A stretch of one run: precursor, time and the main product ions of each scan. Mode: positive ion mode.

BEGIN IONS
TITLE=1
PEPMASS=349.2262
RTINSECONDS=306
93.0403 8
121.0751 10
133.0733 5
147.0214 50
165.0335 6
171.0947 7
185.1143 5
249.0845 5
347.2061 10
349.2256 100
END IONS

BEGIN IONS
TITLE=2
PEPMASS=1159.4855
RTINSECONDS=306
155.0473 2
184.0516 2
245.1759 1
281.0873 1
299.1023 1
367.1312 2
375.1498 1
385.1420 1
453.1655 2
454.1688 1
471.1823 2
539.2126 3
557.2208 2
625.2474 5
643.2557 3
644.2556 1
711.2864 5
712.2880 1
729.2991 3
797.3272 2
798.3237 2
806.5165 2
807.5158 1
815.3287 2
816.3547 1
883.3624 2
884.3712 1
901.3737 1
902.3893 1
969.3920 2
971.4013 1
987.4114 1
1055.4325 1
1073.4409 1
1156.6763 1
1159.4871 100
END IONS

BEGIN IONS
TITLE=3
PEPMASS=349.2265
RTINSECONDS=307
93.0416 5
105.0409 5
107.0583 5
119.0607 5
131.0620 4
147.0187 6
147.0931 4
153.0676 4
173.1089 4
195.0812 19
234.0990 5
247.0705 6
298.3007 4
302.1626 5
303.1692 5
315.1875 5
349.2253 100
END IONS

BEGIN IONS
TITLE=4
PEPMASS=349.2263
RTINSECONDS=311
105.0425 3
131.0611 2
195.0800 17
311.2952 4
319.2177 2
347.2473 2
349.2264 100
END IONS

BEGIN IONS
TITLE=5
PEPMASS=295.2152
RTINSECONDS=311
67.0215 16
79.0223 46
81.0026 93
81.0391 70
83.0176 20
91.0246 65
93.0410 70
95.0192 73
95.0562 48
97.0359 18
105.0419 46
107.0582 57
109.0373 13
109.0735 30
111.0533 14
119.0600 27
121.0752 41
123.0544 16
131.0597 20
133.0773 50
135.0926 25
137.0715 13
143.0634 18
145.0787 17
147.0597 14
147.0935 47
151.0900 100
153.1063 15
161.1113 39
163.0895 30
165.1070 65
179.1233 43
181.0278 16
195.0849 14
209.0982 13
277.2024 53
END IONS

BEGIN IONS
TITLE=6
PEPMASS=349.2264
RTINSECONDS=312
95.0579 4
107.0608 7
121.0738 5
143.0605 4
151.0910 4
195.0840 6
211.0937 4
349.2265 100
END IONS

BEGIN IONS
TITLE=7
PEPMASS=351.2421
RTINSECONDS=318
95.0561 2
105.0410 2
117.0445 2
121.0758 1
135.0558 2
147.0946 2
149.1103 1
159.0958 2
333.3164 2
349.1960 2
349.2278 4
351.2421 100
END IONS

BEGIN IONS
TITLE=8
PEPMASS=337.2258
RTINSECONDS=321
67.0214 7
69.0365 3
79.0203 4
81.0395 4
83.0545 5
95.0568 17
107.0592 8
109.0745 14
119.0605 4
123.0904 4
135.0936 6
140.0862 3
145.0804 11
149.0702 5
154.1348 3
166.1012 9
177.1064 11
179.1223 3
183.0463 4
207.0818 100
208.0871 8
211.0500 3
213.1022 3
227.0695 5
229.0585 6
247.0731 5
250.2350 3
260.2191 3
278.2346 31
279.2393 11
283.1354 4
296.2468 79
297.2500 17
319.2164 4
320.2468 4
335.1822 8
END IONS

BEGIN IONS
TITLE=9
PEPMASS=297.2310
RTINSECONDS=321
79.0231 4
81.0387 15
83.0554 4
93.0409 9
95.0559 22
96.0603 5
97.0729 4
107.0577 6
109.0744 15
113.0321 3
121.0755 7
135.0932 6
141.1041 6
151.1254 4
153.1049 3
169.1374 26
183.1186 100
184.1216 8
251.2230 15
279.2159 3
END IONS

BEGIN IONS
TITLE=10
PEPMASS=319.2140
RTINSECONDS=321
81.0397 6
95.0557 6
105.0403 5
119.0593 11
121.0736 6
147.0933 5
281.2602 6
319.2141 100
END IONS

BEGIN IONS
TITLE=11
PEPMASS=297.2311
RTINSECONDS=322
67.0210 6
69.0375 5
79.0226 7
81.0390 15
83.0545 9
91.0241 4
93.0402 15
95.0563 28
97.0362 6
107.0582 12
109.0741 18
113.0328 4
121.0757 11
123.0911 4
127.0500 3
135.0931 13
151.1257 5
153.1051 21
169.1380 29
183.1184 100
184.1223 8
251.2227 14
END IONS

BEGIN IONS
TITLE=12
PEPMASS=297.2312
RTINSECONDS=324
67.0207 5
69.0368 5
79.0226 8
81.0386 14
83.0182 4
83.0549 7
91.0240 5
93.0406 13
95.0565 29
97.0361 7
97.0717 3
107.0582 14
109.0740 15
113.0333 4
121.0754 11
123.0915 4
131.0608 3
135.0924 15
141.1035 3
149.1095 3
153.1055 27
169.1382 25
183.1187 100
184.1224 11
233.2106 4
251.2220 15
261.2073 3
END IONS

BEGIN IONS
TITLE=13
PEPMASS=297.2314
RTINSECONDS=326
67.0205 13
69.0360 16
79.0224 20
81.0384 32
83.0185 10
83.0546 28
85.0326 5
91.0239 15
93.0401 55
95.0562 38
97.0358 17
97.0735 5
105.0427 10
107.0583 53
109.0739 31
111.0539 10
119.0623 7
121.0751 31
123.0911 9
131.0605 13
133.0779 15
135.0565 8
135.0926 52
145.0767 11
149.0736 8
149.1102 12
153.1050 100
154.1087 5
159.0957 6
163.1243 6
169.1387 7
181.1391 8
183.1188 31
233.2113 9
251.2225 9
261.2090 8
END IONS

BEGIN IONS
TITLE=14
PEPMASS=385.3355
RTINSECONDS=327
60.0111 5
69.0367 4
81.0386 5
82.0336 4
83.0550 7
85.0089 4
93.0401 6
95.0568 9
96.0512 8
97.0359 11
97.0724 11
100.0473 5
101.0426 3
103.0223 9
107.0583 7
109.0737 9
111.0527 4
111.0898 6
121.0751 6
123.0908 5
135.0925 5
149.1098 8
268.2869 100
269.2900 20
275.2589 5
282.3025 7
292.2882 30
293.2775 9
310.3000 59
311.2979 22
312.3005 3
325.3030 5
385.3351 16
END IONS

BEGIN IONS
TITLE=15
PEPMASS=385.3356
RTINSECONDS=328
60.0110 3
69.0364 5
81.0384 6
83.0543 7
85.0094 5
93.0405 5
95.0565 13
96.0532 5
97.0360 11
97.0724 14
100.0469 4
101.0424 4
103.0221 10
107.0579 10
109.0739 13
111.0892 8
121.0755 7
123.0909 6
135.0919 4
149.1101 9
163.1262 5
268.2871 100
269.2900 23
275.2603 3
282.3022 10
292.2884 33
293.2823 10
294.2721 4
310.3000 61
311.2993 25
324.3146 4
325.3008 5
385.3368 18
END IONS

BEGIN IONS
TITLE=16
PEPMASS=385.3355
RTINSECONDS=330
60.0100 3
69.0358 3
81.0384 5
83.0542 9
85.0092 5
93.0400 6
95.0561 9
96.0528 6
97.0358 14
97.0726 9
100.0460 3
103.0220 9
107.0579 7
109.0744 8
111.0531 5
111.0889 7
121.0753 5
123.0907 5
135.0928 7
149.1092 10
268.2868 100
269.2906 20
275.2629 3
282.3042 7
292.2885 31
293.2751 10
310.2998 59
311.2990 22
312.2984 5
324.3154 5
385.3356 19
END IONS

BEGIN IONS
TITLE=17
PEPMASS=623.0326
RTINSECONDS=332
125.9670 5
269.9240 5
289.9310 7
290.9146 5
331.9442 12
333.9411 5
351.9521 7
352.9365 4
393.9651 21
395.9595 4
413.9724 14
415.9665 11
455.9831 18
457.9795 6
475.9907 21
477.9852 36
540.0047 95
541.0072 9
558.0146 30
623.0319 100
END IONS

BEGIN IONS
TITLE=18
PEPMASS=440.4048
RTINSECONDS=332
85.0336 4
102.0627 13
119.0601 3
123.0917 3
283.2514 73
284.2548 16
300.2795 18
301.2818 4
340.3123 100
341.3157 28
342.3180 3
440.4056 46
END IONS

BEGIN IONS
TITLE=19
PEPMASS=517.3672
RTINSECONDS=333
105.0421 5
107.0592 4
109.0749 5
121.0416 3
123.0894 5
135.0945 6
141.1013 3
147.0943 6
149.1073 5
155.0868 4
163.1249 5
187.1301 4
193.1378 3
206.0792 3
207.0621 3
211.1313 3
221.1355 3
239.0777 4
252.1851 4
431.3071 3
454.3357 5
497.3252 7
514.3122 8
514.4233 4
515.2410 4
515.3342 11
515.4350 6
517.3655 100
END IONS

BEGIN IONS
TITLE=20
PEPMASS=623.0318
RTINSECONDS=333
125.9672 4
269.9228 5
287.9359 5
289.9311 7
290.9152 4
331.9432 11
333.9399 4
351.9505 7
353.9457 5
373.9587 4
393.9639 20
413.9706 15
415.9670 13
455.9825 21
457.9805 5
475.9892 24
477.9862 36
540.0045 100
541.0070 10
558.0143 32
623.0313 99
END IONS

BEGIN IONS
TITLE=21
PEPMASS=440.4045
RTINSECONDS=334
85.0346 4
102.0633 21
109.0746 4
123.0907 5
133.0765 3
157.0791 3
283.2511 83
284.2549 19
300.2791 16
301.2860 3
340.3120 100
341.3158 29
384.3386 4
440.4052 50
END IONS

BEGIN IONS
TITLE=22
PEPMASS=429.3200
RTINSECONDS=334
69.0370 50
95.0572 76
105.0423 58
107.0568 73
109.0740 100
119.0614 54
121.0749 100
131.0620 46
133.0782 81
135.0936 40
145.0752 72
147.0929 60
149.0731 59
149.1092 41
157.0786 41
159.0962 70
161.1129 98
163.0899 56
173.0762 73
175.0909 58
175.1275 94
177.1076 42
184.0557 58
185.1144 59
186.1191 38
199.1315 46
209.1138 54
215.0872 37
257.1753 53
261.1315 74
303.2176 37
313.2456 42
381.3062 37
393.3105 45
411.3178 61
427.3159 53
END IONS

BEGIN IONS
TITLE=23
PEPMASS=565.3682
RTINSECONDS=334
109.0742 7
118.0624 5
123.0914 5
135.0924 7
145.0782 5
146.0508 4
163.0511 11
163.0897 7
171.0614 5
171.0937 4
181.0645 6
184.0543 21
189.1031 5
193.1042 4
195.0821 5
199.1304 5
208.0822 5
209.0645 5
219.0843 4
239.1172 4
249.0934 7
267.1075 12
268.1051 5
277.2050 4
319.2138 18
320.1883 5
375.2458 5
376.2399 5
463.2609 4
469.3676 4
548.3494 5
562.1165 4
562.3672 10
563.3554 100
563.4302 8
565.3618 24
END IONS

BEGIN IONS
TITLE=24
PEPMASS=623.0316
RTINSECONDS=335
125.9669 4
269.9259 4
287.9369 5
289.9323 6
291.9287 4
311.9353 4
329.9490 4
331.9464 10
333.9390 5
351.9524 8
353.9468 6
393.9636 22
395.9607 4
413.9713 13
415.9685 12
455.9825 18
457.9811 5
475.9905 23
477.9855 37
540.0045 92
541.0051 11
558.0154 32
559.0182 4
623.0327 100
END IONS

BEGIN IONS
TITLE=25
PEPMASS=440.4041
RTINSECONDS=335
81.0383 4
102.0629 15
107.0586 3
123.0913 5
147.0947 4
159.0973 3
283.2515 72
284.2547 18
285.2593 3
300.2788 19
301.2827 4
340.3132 100
341.3161 22
440.4046 55
END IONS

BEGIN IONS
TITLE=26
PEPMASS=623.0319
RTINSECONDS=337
269.9234 4
287.9350 5
289.9321 8
291.9247 5
311.9370 5
331.9441 11
333.9390 5
349.9566 4
351.9523 10
353.9477 4
373.9574 5
393.9633 23
395.9582 4
413.9718 15
415.9680 12
455.9838 18
457.9825 7
475.9897 23
477.9855 37
540.0040 95
541.0079 10
558.0160 28
559.0181 4
623.0319 100
END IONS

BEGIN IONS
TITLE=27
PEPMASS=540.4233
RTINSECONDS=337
102.0630 7
123.0915 15
283.2516 36
284.2541 9
340.3123 100
341.3147 26
366.3281 5
540.4240 22
END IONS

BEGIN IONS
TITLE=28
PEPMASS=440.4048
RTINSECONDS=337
81.0378 5
95.0563 4
102.0629 15
105.0417 3
107.0583 5
109.0737 6
119.0586 6
121.0750 11
123.0531 4
123.0906 6
133.0772 5
137.1065 3
145.0781 7
147.0578 4
147.0940 5
149.0744 3
157.0812 4
159.0989 4
161.0769 5
161.1108 7
163.0871 3
163.1266 4
175.0903 4
175.1290 3
184.0558 6
189.1078 5
191.0891 3
199.1306 3
211.0942 5
283.2516 78
284.2530 16
300.2781 17
315.2205 4
340.3119 100
341.3161 22
440.4014 40
END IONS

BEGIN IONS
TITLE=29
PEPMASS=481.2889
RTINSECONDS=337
81.0368 5
85.0093 4
91.0260 4
93.0408 5
95.0557 5
107.0564 8
121.0378 6
135.0908 8
137.0366 6
140.0816 6
149.0724 4
149.1099 6
173.1113 5
207.0800 9
281.1411 4
325.2052 7
340.3104 4
353.2013 4
371.2143 5
372.2110 4
465.2914 4
478.3122 5
479.2797 19
481.2870 100
END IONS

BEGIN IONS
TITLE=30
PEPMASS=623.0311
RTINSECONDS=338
287.9348 5
289.9315 6
290.9151 4
291.9283 4
331.9436 12
351.9510 7
353.9448 5
373.9574 4
393.9632 20
413.9706 16
415.9652 12
455.9832 18
457.9792 6
475.9891 22
477.9858 34
540.0037 91
541.0085 9
558.0148 31
623.0316 100
END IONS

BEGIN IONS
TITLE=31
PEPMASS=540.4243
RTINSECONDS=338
81.0384 3
102.0632 10
123.0909 19
184.0552 4
186.1287 4
283.2514 38
284.2556 8
300.2770 5
340.3120 100
341.3142 26
366.3314 8
540.4236 21
END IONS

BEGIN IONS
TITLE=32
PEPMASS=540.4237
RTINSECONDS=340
81.0385 5
102.0630 16
123.0912 19
283.2509 41
284.2567 11
340.3116 100
341.3145 27
342.3185 4
366.3292 7
540.4248 27
END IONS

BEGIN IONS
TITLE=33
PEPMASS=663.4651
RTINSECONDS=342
97.0724 1
121.0739 2
135.0937 2
136.0375 2
137.0391 1
147.0922 2
149.1101 2
153.1059 2
173.1102 2
177.1027 2
184.0531 18
189.1055 2
205.1216 1
209.0967 2
218.1245 4
241.1443 1
251.1109 1
259.1542 2
275.1917 2
277.2049 2
315.1443 1
333.2309 2
337.2660 2
341.1960 2
349.1862 2
351.1317 2
366.2606 2
427.3510 3
445.2179 2
494.3834 2
619.4110 2
660.4122 1
660.4590 3
661.3690 4
661.4524 4
663.4669 100
END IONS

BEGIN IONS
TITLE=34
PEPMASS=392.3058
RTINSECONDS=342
80.9870 9
93.9978 14
107.0582 8
108.0121 5
133.0826 5
135.0611 4
136.0493 9
147.0949 6
157.0785 8
161.1107 4
164.0885 7
169.0812 6
171.0929 5
178.1037 9
183.0984 6
197.1150 5
223.1345 6
236.1439 7
249.1471 6
251.1642 5
262.1650 100
263.1666 19
290.1952 5
374.2881 6
375.2971 11
END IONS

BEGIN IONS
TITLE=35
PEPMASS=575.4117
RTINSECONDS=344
93.0393 1
97.0751 1
107.0588 2
109.0722 1
110.0747 1
119.0584 1
125.1056 1
135.0929 2
139.0847 1
145.0767 1
147.0953 1
154.0972 1
156.0080 1
175.1279 1
184.0559 1
189.0711 1
191.0887 1
207.1215 1
229.1259 1
233.1009 1
255.1949 1
263.1152 1
265.0890 1
266.0898 1
279.1042 1
303.2162 1
319.2110 1
347.2151 1
349.2240 3
405.2548 1
538.3547 1
559.3554 1
572.3649 1
572.4473 1
573.3641 3
575.4114 100
END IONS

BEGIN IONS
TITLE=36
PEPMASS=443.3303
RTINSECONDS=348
93.0395 3
95.0566 6
105.0417 2
107.0563 3
109.0730 3
119.0591 3
123.0936 5
131.0610 4
135.0940 2
145.0770 4
147.0932 6
159.0946 5
169.0809 3
171.0967 3
173.0764 4
175.0912 3
175.1280 2
183.0959 4
205.0685 3
207.0988 2
213.1098 3
215.1592 2
231.1228 5
232.1306 4
241.1459 3
253.1451 2
259.1558 3
265.1466 3
271.1544 2
395.2841 3
396.2914 2
405.3040 3
409.2993 2
428.4205 14
429.4246 3
443.3288 100
END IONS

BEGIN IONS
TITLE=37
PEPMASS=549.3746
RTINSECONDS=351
95.0570 2
107.0584 2
109.0719 1
121.0744 2
135.0913 2
137.0736 2
163.0875 2
165.1071 2
173.1108 1
177.0339 3
184.0596 2
193.0664 3
195.0803 2
207.0807 5
221.0931 1
235.0828 2
237.0917 1
239.0735 9
240.0786 2
251.1099 2
255.1067 1
258.2610 1
319.2139 4
321.2322 2
375.2465 4
377.2583 2
410.3605 2
451.3453 1
455.3790 1
501.3180 1
546.3449 2
546.3947 1
546.4317 2
546.4910 2
547.3597 24
549.3746 100
END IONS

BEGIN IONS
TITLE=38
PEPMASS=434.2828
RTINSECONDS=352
81.0378 5
95.0554 9
105.0437 6
107.0566 7
109.0734 7
119.0224 5
119.0574 4
121.0752 9
133.0753 6
135.0931 11
145.0769 6
147.0928 5
149.1100 5
153.0686 4
157.0777 4
159.0932 6
161.1119 4
175.1268 3
177.1059 4
184.0550 6
189.1445 15
191.1626 7
195.1005 4
201.1469 4
203.1611 16
221.0988 100
222.1004 13
280.1385 3
333.2343 4
432.3770 5
END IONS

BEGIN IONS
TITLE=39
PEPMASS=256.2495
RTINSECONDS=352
83.0527 3
88.0460 12
102.0631 5
116.0804 4
130.0963 3
172.1496 2
214.1979 2
256.2496 100
END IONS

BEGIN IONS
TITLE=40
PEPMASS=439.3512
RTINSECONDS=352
95.0571 14
105.0422 8
107.0582 13
109.0735 14
119.0593 22
121.0751 16
123.0907 8
133.0762 16
135.0927 20
137.1089 9
145.0786 5
147.0944 13
149.1096 22
153.0690 5
159.0954 5
161.1115 12
163.1270 16
167.0848 7
175.1278 9
177.1436 6
189.1445 50
190.1488 8
191.1604 55
192.1640 8
201.1453 14
203.1615 100
204.1647 17
205.1767 19
215.1628 9
217.1792 5
221.1742 7
235.1520 4
247.1540 4
249.1691 12
261.1729 4
439.3530 9
END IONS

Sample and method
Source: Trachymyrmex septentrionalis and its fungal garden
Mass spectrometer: impact HD
Study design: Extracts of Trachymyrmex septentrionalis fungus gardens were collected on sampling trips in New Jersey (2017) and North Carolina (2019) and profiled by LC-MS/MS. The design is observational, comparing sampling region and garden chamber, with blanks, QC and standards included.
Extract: dichloromethane:methanol 2:1
Material: fungus garden
Chamber: bottom
Latitude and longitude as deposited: 39.71 N, 74.66 W
Title: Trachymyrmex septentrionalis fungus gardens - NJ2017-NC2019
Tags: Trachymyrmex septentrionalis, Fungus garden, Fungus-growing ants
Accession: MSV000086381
